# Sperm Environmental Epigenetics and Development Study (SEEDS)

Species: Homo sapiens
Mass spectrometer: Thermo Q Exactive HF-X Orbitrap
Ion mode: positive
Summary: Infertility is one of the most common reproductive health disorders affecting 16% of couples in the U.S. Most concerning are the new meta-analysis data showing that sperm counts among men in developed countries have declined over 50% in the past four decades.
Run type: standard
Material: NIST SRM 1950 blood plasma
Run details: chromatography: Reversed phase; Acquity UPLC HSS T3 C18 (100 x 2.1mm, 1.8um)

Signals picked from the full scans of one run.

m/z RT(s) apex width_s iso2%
152.973 192 1.9e5 124 -
248.967 192 1.7e5 118 -
121.017 192 1.6e5 15 -
163.973 192 1.6e5 55 -
158.081 192 1.4e5 36 -
118.964 192 1.4e5 21 -
139.075 192 1.3e5 37 -
193.016 192 1.2e5 21 -
158.118 192 1.2e5 15 -
231.970 193 3.7e5 199 -
106.964 193 2.6e5 59 -
165.981 193 1.9e5 58 -
137.030 193 1.8e5 56 -
170.097 193 1.7e5 78 -
140.115 193 1.7e5 235 -
188.008 193 1.6e5 39 -
181.049 193 1.3e5 11 -
105.964 193 1.3e5 52 -
119.951 195 5.4e5 667 -
137.096 195 2.6e5 65 -
217.032 195 1.5e5 14 -
151.045 195 1.4e5 14 -
162.016 195 1.4e5 50 -
139.050 195 1.2e5 6 -
99.042 196 1.5e6 381 -
106.026 196 4.7e5 325 -
143.054 196 4.2e5 103 -
176.128 196 3.5e5 33 -
171.063 196 3.1e5 18 -
126.028 196 1.6e5 75 -
164.988 198 1.9e5 23 -
116.984 201 3.9e5 8 -
218.980 201 2.6e5 237 -
108.044 201 1.3e5 21 -
141.052 202 9.6e6 5 -
95.049 202 9.0e6 4 -
104.058 202 6.2e6 4 -
167.084 202 4.5e6 4 -
210.050 202 4.2e6 4 -
93.070 202 3.8e6 4 -
167.056 202 3.3e6 4 -
94.041 202 3.0e6 4 -
109.065 202 2.2e6 4 -
121.065 202 2.1e6 5 -
135.081 202 2.0e6 4 -
79.054 202 1.9e6 5 -
105.070 202 1.4e6 5 -
126.055 202 6.2e5 11 -
129.091 202 1.9e5 138 -
313.143 202 1.9e5 83 -
297.046 202 1.8e5 39 -
160.017 204 2.1e5 178 -
154.123 204 1.7e5 25 -
134.071 204 1.6e5 65 -
369.352 204 1.3e5 14 -
141.053 205 1.2e6 10 -
139.037 205 9.4e5 16 -
116.988 205 1.9e5 14 -
234.134 205 1.5e5 22 -
111.081 205 1.4e5 84 -
161.012 206 2.8e6 16 -
259.965 206 3.5e5 274 -
175.977 206 1.4e5 30 -
159.013 208 6.4e6 156 -
236.990 208 5.5e5 236 -
198.985 208 5.5e5 307 -
181.002 208 4.0e5 225 -
226.043 208 1.6e5 37 -
135.957 208 1.5e5 60 -
226.060 208 1.3e5 14 -
145.050 209 1.9e6 14 -
149.003 209 1.9e6 244 -
187.008 209 1.8e6 247 -
100.076 209 1.7e6 6 -
143.034 209 1.4e6 168 -
125.024 209 1.3e6 5 -
119.019 209 1.1e6 177 -
123.044 209 1.0e6 40 -
126.055 209 7.3e5 11 -
192.138 209 2.0e5 43 -
163.981 209 1.6e5 14 -
155.107 209 1.6e5 12 -
142.050 209 1.6e5 52 -
117.102 209 1.4e5 12 -
156.102 209 1.3e5 9 -
139.050 209 1.3e5 22 -
152.071 211 2.1e6 6 -
157.018 211 6.8e5 191 -
139.076 211 1.3e5 6 -
158.118 211 1.2e5 14 -
143.068 212 1.0e6 8 -
127.075 212 2.0e5 30 -
108.044 212 1.6e5 15 -
127.050 215 3.7e5 73 -
242.929 217 1.8e5 120 -
161.096 217 1.8e5 34 -
120.020 217 1.7e5 32 -
89.962 217 1.4e5 15 -
134.963 217 1.2e5 17 -
166.985 219 3.7e6 46 -
175.989 219 1.3e6 276 -
122.097 219 1.2e6 60 -
153.007 219 8.8e5 214 -
123.044 219 8.5e5 11 -
126.055 219 7.0e5 11 -
143.070 219 1.7e5 43 -
82.026 219 1.6e5 61 -
201.024 219 1.5e5 11 -
221.982 219 1.3e5 26 -
143.082 219 1.2e5 48 -
148.039 220 1.8e5 18 -
157.084 222 1.8e6 6 -
112.039 222 2.5e5 166 -
137.030 222 1.4e5 32 -
168.063 223 3.6e6 5 -
139.048 223 2.0e5 60 -
126.028 223 1.7e5 60 -
104.948 223 1.4e5 46 -
113.096 223 1.2e5 37 -
161.012 225 3.0e6 12 -
155.032 225 6.2e5 6 -
221.090 225 3.9e5 8 -
226.952 225 2.0e5 191 -
232.154 226 7.5e6 6 -
169.084 226 1.8e5 11 -
108.044 226 1.4e5 21 -
145.050 228 1.7e6 26 -
123.044 228 8.6e5 25 -
154.049 228 2.6e5 11 -
481.891 228 1.3e5 14 -
72.044 228 1.2e5 28 -
161.012 229 3.0e6 17 -
126.055 229 6.3e5 9 -
195.063 229 5.0e5 9 -
181.048 229 2.3e5 68 -
217.016 229 1.9e5 21 -
185.079 231 4.5e5 9 -
182.079 232 1.2e6 6 -
116.988 232 3.2e5 14 -
156.102 234 1.5e5 32 -
141.052 235 3.8e6 6 -
203.023 235 1.2e6 5 -
218.995 235 9.8e5 5 -
231.084 235 8.1e5 5 -
155.032 235 7.5e5 6 -
162.016 235 1.4e5 52 -
160.133 235 1.4e5 41 -
102.948 235 1.1e5 18 -
113.023 237 2.7e5 26 -
163.973 237 1.8e5 60 -
109.029 237 1.7e5 60 -
158.081 237 1.7e5 54 -
137.001 237 1.6e5 38 -
118.120 237 1.5e5 11 -
189.992 237 1.5e5 25 -
182.991 237 1.2e5 35 -
140.105 237 1.1e5 9 -
152.071 238 5.7e6 6 -
121.029 238 8.2e5 5 -
150.054 238 2.1e5 14 -
139.050 238 1.6e5 18 -
139.076 238 1.6e5 41 -
89.962 238 1.5e5 23 -
103.062 238 1.4e5 21 -
110.060 240 1.9e6 6 -
125.071 240 4.9e5 15 -
108.045 240 3.7e5 14 -
79.054 240 1.5e5 15 -
117.102 240 1.4e5 27 -
131.034 240 1.2e5 11 -
146.118 241 1.5e6 6 -
126.055 241 6.6e5 11 -
137.058 241 4.4e5 8 -
106.964 241 3.0e5 40 -
152.947 241 1.6e5 54 -
128.082 241 1.4e5 37 -
155.107 241 1.2e5 20 -
154.084 243 1.2e6 55 -
90.037 243 1.2e5 26 -
180.064 248 2.4e5 8 -
182.995 248 1.1e5 12 -
163.981 249 1.6e5 12 -
235.080 249 1.4e5 11 -
91.095 249 1.3e5 6 -
166.985 251 5.2e6 14 -
127.039 251 1.3e6 53 -
126.055 251 7.0e5 6 -
398.473 251 4.1e5 6 -
75.100 251 1.2e5 14 -
83.022 252 4.9e6 65 -
122.930 252 2.0e5 77 -
178.985 252 1.9e5 144 -
217.016 252 1.7e5 23 -
127.087 252 1.6e5 26 -
159.065 252 1.3e5 24 -
119.022 254 2.5e5 422 -
163.980 254 1.8e5 31 -
174.000 254 1.3e5 35 -
161.012 255 3.1e6 18 -
183.063 255 5.2e5 12 -
